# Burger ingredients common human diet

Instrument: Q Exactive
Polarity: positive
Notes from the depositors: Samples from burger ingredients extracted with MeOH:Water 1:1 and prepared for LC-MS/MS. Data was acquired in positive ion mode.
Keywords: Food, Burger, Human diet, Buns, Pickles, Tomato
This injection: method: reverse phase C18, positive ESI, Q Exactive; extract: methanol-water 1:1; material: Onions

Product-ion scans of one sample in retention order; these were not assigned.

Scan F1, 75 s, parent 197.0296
73.0110:40 91.0213:100 197.0302:23

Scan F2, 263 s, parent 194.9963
58.9955:3 69.0703:6 99.0265:15 101.0421:11 111.0265:5 112.0343:17 113.0421:42 114.0500:24 130.0449:10 145.0143:100 194.9969:16

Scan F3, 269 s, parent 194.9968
58.9955:3 69.0703:6 99.0264:15 101.0421:11 111.0264:4 112.0343:18 113.0421:40 114.0499:23 130.0449:9 145.0142:100 194.9968:18

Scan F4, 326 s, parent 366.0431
110.0714:4 156.0774:6 182.0927:70 196.1084:16 197.1161:100 229.1062:25 261.0605:54

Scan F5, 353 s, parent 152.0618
78.9991:1 88.0044:20 97.0097:7 100.0147:1 111.0205:2 115.9643:5 133.9748:3 138.9803:2 152.0623:100

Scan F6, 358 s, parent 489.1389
73.0111:100 112.0396:4 149.0456:47 189.0332:7 202.0533:4 219.0805:6 257.0598:10 305.0807:3 345.1107:7 363.1210:5

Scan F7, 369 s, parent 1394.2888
303.0504:100 304.0539:21 465.1035:16 466.1068:5

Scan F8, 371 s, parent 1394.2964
303.0505:100 304.0540:19 465.1030:17

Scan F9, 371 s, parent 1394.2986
303.0504:100 304.0542:21 465.1017:17 466.1076:4 675.4567:3

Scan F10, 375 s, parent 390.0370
58.0657:11 61.0112:4 73.0110:6 83.0857:5 96.9236:4 104.0708:5 104.9829:65 113.0421:8 115.0576:7 116.0531:7 118.9984:7 120.0116:4 122.0275:3 129.0371:4 138.9707:14 145.0322:24 151.9837:3 160.0430:14 162.0586:100 165.0786:4 166.0867:4 179.0020:5 194.0309:15 202.0893:3 208.9762:13 226.0030:24 278.1028:6 300.0222:10

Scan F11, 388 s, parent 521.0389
113.0418:5 137.0235:16 151.0197:8 153.0346:5 185.0071:11 185.1737:4 216.9790:41 237.0373:25 270.0182:11 278.2426:4 343.0284:71 431.0269:100 432.0362:11 521.0396:8

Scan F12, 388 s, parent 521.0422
70.0655:3 73.0107:4 110.1197:3 137.0237:7 151.0190:7 153.0347:9 158.0504:3 185.0068:9 216.9792:52 237.0156:3 237.0378:19 270.0166:13 271.0239:7 301.9920:4 342.9898:6 343.0286:60 359.0785:3 431.0272:100 432.0323:13 457.5405:3 521.0402:9
